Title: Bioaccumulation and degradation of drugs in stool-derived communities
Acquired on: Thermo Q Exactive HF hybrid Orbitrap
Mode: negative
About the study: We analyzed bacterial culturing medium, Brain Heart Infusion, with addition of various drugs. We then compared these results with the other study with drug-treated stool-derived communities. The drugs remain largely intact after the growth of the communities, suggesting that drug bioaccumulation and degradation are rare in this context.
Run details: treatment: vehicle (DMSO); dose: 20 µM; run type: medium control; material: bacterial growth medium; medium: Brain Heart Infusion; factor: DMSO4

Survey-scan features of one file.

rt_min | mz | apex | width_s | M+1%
2.50 | 326.125 | 2.3e5 | 3 | -
2.50 | 337.100 | 2.0e5 | 4 | -
2.50 | 281.112 | 1.8e5 | 2 | -
2.50 | 289.081 | 2.3e5 | 3 | -
2.50 | 102.931 | 1.8e5 | 5 | -
2.50 | 759.368 | 1.5e5 | 3 | -
2.50 | 100.951 | 1.5e5 | 5 | -
2.50 | 793.363 | 1.2e5 | 2 | -
2.51 | 724.874 | 1.4e6 | 3 | 14
2.51 | 792.861 | 1.0e6 | 3 | 16
2.51 | 267.060 | 7.0e5 | 2 | -
2.51 | 860.849 | 6.1e5 | 3 | 15
2.51 | 758.868 | 5.5e5 | 3 | -
2.51 | 690.880 | 5.0e5 | 3 | 16
2.51 | 622.892 | 3.7e5 | 3 | -
2.51 | 826.855 | 3.6e5 | 3 | -
2.51 | 335.047 | 2.8e5 | 2 | -
2.51 | 523.252 | 2.3e5 | 3 | -
2.51 | 894.842 | 1.7e5 | 2 | -
2.51 | 725.376 | 1.6e5 | 2 | 120
2.51 | 84.990 | 1.6e5 | 4 | -
2.51 | 691.381 | 1.5e5 | 3 | 53
2.51 | 403.035 | 1.3e5 | 2 | -
2.52 | 248.054 | 1.1e6 | 3 | 11
2.52 | 316.041 | 7.4e5 | 2 | -
2.52 | 384.029 | 3.3e5 | 2 | -
2.52 | 102.956 | 2.1e5 | 5 | -
2.52 | 452.017 | 2.0e5 | 2 | -
2.52 | 146.081 | 2.0e5 | 7 | -
2.52 | 112.648 | 1.4e5 | 4 | -
2.53 | 184.059 | 3.3e5 | 3 | -
2.53 | 367.110 | 1.3e5 | 3 | -
2.54 | 160.061 | 1.1e6 | 4 | 9
2.54 | 299.123 | 5.5e5 | 3 | -
2.54 | 145.923 | 4.8e5 | 5 | -
2.54 | 323.084 | 4.3e5 | 2 | -
2.54 | 228.049 | 2.3e5 | 2 | -
2.54 | 391.071 | 2.2e5 | 2 | -
2.54 | 215.997 | 2.1e5 | 4 | -
2.54 | 353.094 | 1.4e5 | 2 | -
2.54 | 172.007 | 1.4e5 | 3 | -
2.54 | 543.169 | 1.3e5 | 3 | -
2.55 | 132.923 | 1.4e6 | 5 | -
2.55 | 116.920 | 8.2e5 | 6 | 9
2.55 | 101.933 | 7.3e5 | 5 | -
2.55 | 98.938 | 4.0e5 | 5 | -
2.55 | 671.936 | 3.7e5 | 2 | -
2.55 | 603.948 | 3.7e5 | 2 | -
2.55 | 142.928 | 2.3e5 | 3 | -
2.55 | 739.924 | 2.2e5 | 2 | -
2.55 | 117.918 | 2.0e5 | 3 | -
2.55 | 495.190 | 1.9e5 | 2 | -
2.55 | 156.077 | 1.8e5 | 3 | -
2.55 | 807.912 | 1.6e5 | 2 | -
2.55 | 287.068 | 1.5e5 | 2 | -
2.55 | 360.128 | 1.4e5 | 3 | -
2.55 | 146.921 | 1.3e5 | 2 | -
2.55 | 331.998 | 1.3e6 | 3 | 11
2.55 | 399.985 | 9.7e5 | 2 | -
2.55 | 173.926 | 8.4e5 | 4 | -
2.55 | 467.973 | 6.6e5 | 2 | -
2.55 | 473.208 | 5.7e5 | 5 | 21
2.55 | 535.960 | 5.2e5 | 2 | -
2.55 | 113.925 | 4.1e5 | 3 | -
2.55 | 475.181 | 3.9e5 | 3 | 29
2.56 | 227.077 | 1.1e6 | 2 | -
2.56 | 223.083 | 4.0e5 | 4 | -
2.56 | 201.981 | 3.0e5 | 2 | -
2.56 | 129.935 | 2.8e5 | 3 | -
2.56 | 297.070 | 2.5e5 | 3 | -
2.56 | 270.146 | 2.0e5 | 2 | -
2.57 | 219.081 | 1.3e6 | 3 | 11
2.57 | 381.188 | 9.8e5 | 2 | -
2.57 | 415.035 | 6.2e5 | 2 | -
2.57 | 499.205 | 6.0e5 | 3 | -
2.57 | 68.995 | 4.8e5 | 2 | -
2.57 | 272.162 | 4.8e5 | 2 | -
2.57 | 483.022 | 4.0e5 | 2 | -
2.57 | 285.107 | 3.6e5 | 4 | -
2.57 | 338.134 | 3.1e5 | 2 | -
2.57 | 512.273 | 1.8e5 | 2 | -
2.57 | 369.188 | 1.8e5 | 2 | -
2.57 | 357.215 | 1.4e5 | 3 | -
2.57 | 144.038 | 1.4e5 | 3 | -
2.57 | 124.007 | 1.2e6 | 2 | -
2.57 | 77.024 | 1.1e6 | 2 | -
2.57 | 284.162 | 1.1e6 | 2 | -
2.57 | 338.110 | 1.1e6 | 2 | -
2.57 | 129.032 | 1.1e6 | 2 | -
2.57 | 411.199 | 1.0e6 | 2 | -
2.57 | 77.026 | 1.0e6 | 2 | -
2.57 | 347.047 | 9.6e5 | 2 | -
2.57 | 185.056 | 8.0e5 | 2 | -
2.57 | 131.034 | 7.8e5 | 4 | -
2.57 | 602.284 | 7.6e5 | 3 | 33
2.57 | 356.146 | 7.2e5 | 3 | -
2.57 | 170.045 | 7.0e5 | 2 | -
2.57 | 173.056 | 6.5e5 | 2 | -
2.57 | 399.144 | 5.9e5 | 2 | -
2.57 | 127.629 | 4.8e5 | 2 | -
2.57 | 327.131 | 4.4e5 | 3 | -
2.57 | 369.214 | 4.0e5 | 2 | -
2.57 | 316.188 | 3.9e5 | 4 | -
2.57 | 358.199 | 3.8e5 | 3 | -
2.57 | 171.040 | 3.6e5 | 2 | -
2.57 | 305.018 | 3.4e5 | 3 | -
2.57 | 416.131 | 3.3e5 | 2 | -
2.57 | 393.188 | 2.7e5 | 1 | -
2.57 | 443.179 | 2.6e5 | 3 | -
2.57 | 314.172 | 2.3e5 | 2 | -
2.57 | 626.317 | 1.8e5 | 2 | -
2.57 | 217.083 | 1.6e5 | 2 | -
2.57 | 312.119 | 1.4e5 | 3 | -
2.58 | 251.104 | 1.4e6 | 2 | -
2.58 | 346.162 | 1.2e6 | 2 | -
2.58 | 188.056 | 1.2e6 | 2 | -
2.58 | 385.209 | 1.1e6 | 2 | -
2.58 | 217.030 | 8.5e5 | 3 | -
2.58 | 249.091 | 8.4e5 | 3 | -
2.58 | 144.029 | 8.1e5 | 2 | -
2.58 | 216.051 | 8.0e5 | 2 | -
2.58 | 332.183 | 7.7e5 | 2 | -
2.58 | 132.029 | 7.2e5 | 3 | -
2.58 | 201.051 | 5.8e5 | 2 | -
2.58 | 193.072 | 5.2e5 | 2 | -
2.58 | 371.266 | 5.0e5 | 2 | -
2.58 | 228.961 | 4.8e5 | 1 | -
2.58 | 329.109 | 4.7e5 | 2 | -
2.58 | 242.078 | 4.1e5 | 4 | -
2.58 | 114.055 | 4.0e5 | 3 | -
2.58 | 204.051 | 4.0e5 | 6 | -
2.58 | 176.056 | 3.6e5 | 3 | -
2.58 | 250.094 | 3.6e5 | 5 | -
2.58 | 324.094 | 3.5e5 | 2 | -
2.58 | 202.108 | 3.5e5 | 4 | -
2.58 | 284.045 | 3.2e5 | 2 | -
2.58 | 95.013 | 2.3e5 | 3 | -
2.58 | 352.150 | 1.9e5 | 3 | -
2.58 | 415.220 | 1.8e5 | 2 | -
2.59 | 328.115 | 1.2e6 | 2 | -
2.59 | 115.003 | 9.8e5 | 2 | -
2.59 | 293.115 | 7.9e5 | 2 | -
2.59 | 279.099 | 7.7e5 | 2 | -
2.59 | 205.035 | 6.4e5 | 2 | -
2.59 | 117.928 | 5.1e5 | 2 | -
2.59 | 222.077 | 3.0e5 | 3 | -
2.59 | 431.167 | 2.4e5 | 2 | -
2.59 | 445.231 | 2.4e5 | 3 | -
2.59 | 90.027 | 2.1e5 | 5 | -
2.59 | 72.992 | 1.7e5 | 4 | -
2.59 | 682.379 | 1.4e6 | 2 | 32
2.59 | 440.252 | 1.3e6 | 2 | -
2.59 | 186.040 | 1.3e6 | 2 | -
2.59 | 85.028 | 1.3e6 | 2 | -
2.59 | 177.040 | 1.3e6 | 6 | -
2.59 | 129.019 | 1.2e6 | 2 | -
2.59 | 354.131 | 1.1e6 | 2 | -
2.59 | 583.310 | 1.0e6 | 2 | -
2.59 | 344.183 | 9.7e5 | 3 | -
2.59 | 280.989 | 5.9e5 | 2 | -
2.59 | 470.190 | 5.1e5 | 2 | -
2.59 | 121.029 | 4.9e5 | 6 | -
2.59 | 259.007 | 4.6e5 | 2 | -
2.59 | 275.089 | 4.6e5 | 2 | -
2.59 | 190.280 | 4.6e5 | 8 | -
2.59 | 191.763 | 4.5e5 | 3 | -
2.59 | 264.110 | 3.6e5 | 2 | -
2.59 | 213.002 | 2.6e5 | 2 | -
2.60 | 666.348 | 1.0e6 | 2 | 41
2.60 | 301.152 | 9.1e5 | 2 | -
2.60 | 205.065 | 7.4e5 | 2 | -
2.60 | 774.333 | 5.7e5 | 2 | -
2.60 | 343.199 | 3.7e5 | 2 | -
2.60 | 233.154 | 2.6e5 | 4 | -
2.60 | 327.118 | 2.0e5 | 3 | -
2.61 | 188.092 | 1.0e6 | 4 | -
2.61 | 640.332 | 8.0e5 | 3 | 36
2.61 | 353.157 | 7.1e5 | 2 | -
2.61 | 302.172 | 6.1e5 | 3 | -
2.61 | 292.130 | 6.0e5 | 2 | -
2.61 | 228.062 | 5.9e5 | 2 | -
2.61 | 435.200 | 4.3e5 | 2 | -
2.61 | 132.066 | 3.2e5 | 2 | -
2.61 | 335.146 | 2.8e5 | 2 | -
2.62 | 447.192 | 9.3e5 | 3 | 16
2.62 | 104.034 | 4.2e5 | 4 | -
2.62 | 704.310 | 3.8e5 | 3 | -
2.62 | 286.105 | 3.6e5 | 3 | -
2.62 | 129.103 | 3.0e5 | 2 | -
2.62 | 159.040 | 2.9e5 | 2 | -
2.62 | 473.153 | 2.2e5 | 3 | -
2.62 | 174.090 | 1.5e5 | 2 | -
2.62 | 431.142 | 8.9e5 | 2 | -
2.62 | 351.105 | 4.9e5 | 2 | -
2.62 | 261.073 | 4.2e5 | 2 | -
2.62 | 329.060 | 3.8e5 | 2 | -
2.62 | 314.993 | 3.1e5 | 2 | -
2.62 | 153.066 | 2.1e5 | 2 | -
2.62 | 359.055 | 1.8e5 | 3 | -
2.62 | 147.040 | 1.8e5 | 2 | -
